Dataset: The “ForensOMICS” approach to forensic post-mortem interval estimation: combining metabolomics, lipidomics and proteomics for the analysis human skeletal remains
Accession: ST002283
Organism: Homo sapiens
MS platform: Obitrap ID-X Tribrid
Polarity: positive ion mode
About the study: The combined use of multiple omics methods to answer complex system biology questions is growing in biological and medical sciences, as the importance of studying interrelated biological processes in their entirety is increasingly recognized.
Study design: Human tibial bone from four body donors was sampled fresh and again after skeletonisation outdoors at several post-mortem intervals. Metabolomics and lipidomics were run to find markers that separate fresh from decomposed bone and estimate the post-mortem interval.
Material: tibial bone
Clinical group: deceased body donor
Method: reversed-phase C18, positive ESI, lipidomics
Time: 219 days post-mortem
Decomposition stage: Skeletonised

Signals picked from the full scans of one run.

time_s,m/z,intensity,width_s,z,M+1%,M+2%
363,740.5441,2.7e5,9,-,-,-
363,450.4120,2.3e5,4,-,-,-
364,557.4466,9.3e5,6,-,-,-
364,601.4730,8.5e5,8,-,-,-
364,878.6428,7.9e5,10,-,-,-
364,1125.8292,7.4e5,4,-,-,-
364,621.7722,6.7e5,6,-,-,-
364,554.4640,6.4e5,3,1,37,-
364,993.7504,6.3e5,3,-,-,-
364,614.4497,6.2e5,6,-,-,-
364,788.6111,6.1e5,3,-,-,-
364,924.1411,6.0e5,3,-,-,-
364,1096.7946,6.0e5,2,-,-,-
364,660.5215,5.6e5,6,-,-,-
364,764.6278,5.5e5,6,1,50,-
364,920.6896,5.5e5,9,-,-,-
364,578.4154,5.4e5,3,-,-,-
364,866.1000,5.4e5,5,-,-,-
364,760.5439,5.1e5,5,-,-,-
364,598.4902,5.1e5,3,1,23,-
364,549.0640,4.9e5,8,-,-,-
364,629.5043,4.5e5,6,-,-,-
364,815.0792,4.4e5,6,-,-,-
364,640.5376,4.2e5,6,-,-,-
364,612.4292,4.1e5,4,-,-,-
364,946.1555,4.0e5,10,-,-,-
364,700.5588,3.9e5,17,-,-,-
364,575.4142,3.8e5,3,-,-,-
364,524.4536,3.6e5,4,-,-,-
364,1053.7723,3.6e5,8,-,-,-
364,642.4813,3.5e5,8,-,-,-
364,766.6426,3.4e5,4,-,-,-
364,642.5167,3.4e5,5,-,-,-
364,487.3626,3.3e5,6,-,-,-
364,686.5070,3.1e5,8,1,51,-
364,1117.6938,3.0e5,3,-,-,-
364,835.6211,3.0e5,16,-,-,-
364,747.6014,2.9e5,4,-,-,-
364,608.1003,2.9e5,11,-,-,-
364,512.5203,2.8e5,4,-,-,-
364,1170.8585,2.8e5,14,-,-,-
364,827.5904,2.8e5,4,-,-,-
364,881.1182,2.7e5,3,-,-,-
364,674.0008,2.7e5,3,-,-,-
364,517.3727,2.6e5,7,-,-,-
364,718.0270,2.6e5,10,-,-,-
364,717.5576,2.6e5,7,-,-,-
364,932.1397,2.6e5,19,-,-,-
364,441.3312,2.6e5,9,-,-,-
364,748.6038,2.5e5,4,-,-,-
364,531.3883,2.5e5,6,-,-,-
364,707.4935,2.4e5,4,-,-,-
364,926.7096,2.4e5,9,-,-,-
364,696.0141,2.3e5,11,-,-,-
364,968.6693,2.3e5,4,-,-,-
364,619.4409,2.2e5,15,-,-,-
364,784.0661,2.2e5,13,-,-,-
364,848.5944,2.1e5,4,-,-,-
364,1121.7272,2.1e5,5,-,-,-
364,651.9876,2.0e5,7,-,-,-
364,550.5211,2.0e5,3,-,-,-
364,908.6523,2.0e5,6,-,-,-
364,450.3809,1.9e5,27,-,-,-
364,656.4558,1.9e5,11,-,-,-
366,676.4928,8.4e5,6,1,49,-
366,564.5367,8.4e5,18,1,43,-
366,1095.7106,2.8e5,5,-,-,-
366,1087.7436,2.1e5,11,1,85,-
369,690.5325,3.7e5,8,-,-,-
369,582.5472,3.1e5,7,-,-,-
369,537.4897,3.0e5,6,1,33,-
369,1083.7097,2.3e5,4,-,-,-
369,1061.7279,3.6e5,8,1,77,-
369,395.3328,2.7e5,6,-,-,-
369,419.3540,2.4e5,5,-,-,-
369,514.3934,2.2e5,11,-,-,-
370,617.5998,2.8e5,6,1,39,-
370,967.6671,2.3e5,25,-,-,-
370,628.6160,2.2e5,6,-,-,-
371,611.5375,2.8e5,6,-,-,-
372,514.4242,2.2e5,30,-,-,-
373,568.4026,4.2e5,22,-,-,-
373,612.7632,4.0e5,3,-,-,-
373,594.9484,3.0e5,21,-,-,-
373,492.8673,2.9e5,4,-,-,-
373,910.1269,2.8e5,5,-,-,-
373,467.4153,2.8e5,9,-,-,-
373,854.5771,2.7e5,4,-,-,-
373,519.4538,2.4e5,5,-,-,-
373,641.7792,2.3e5,6,-,-,-
373,586.4522,2.2e5,3,-,-,-
373,674.5028,2.1e5,9,-,-,-
373,496.4745,2.0e5,2,-,-,-
373,501.5163,1.9e5,5,-,-,-
374,563.7392,5.7e5,14,-,-,-
374,453.3999,3.7e5,23,-,-,-
374,525.0441,3.3e5,6,-,-,-
374,602.4755,2.5e5,6,-,-,-
374,504.3692,2.3e5,7,-,-,-
374,484.3829,2.2e5,36,-,-,-
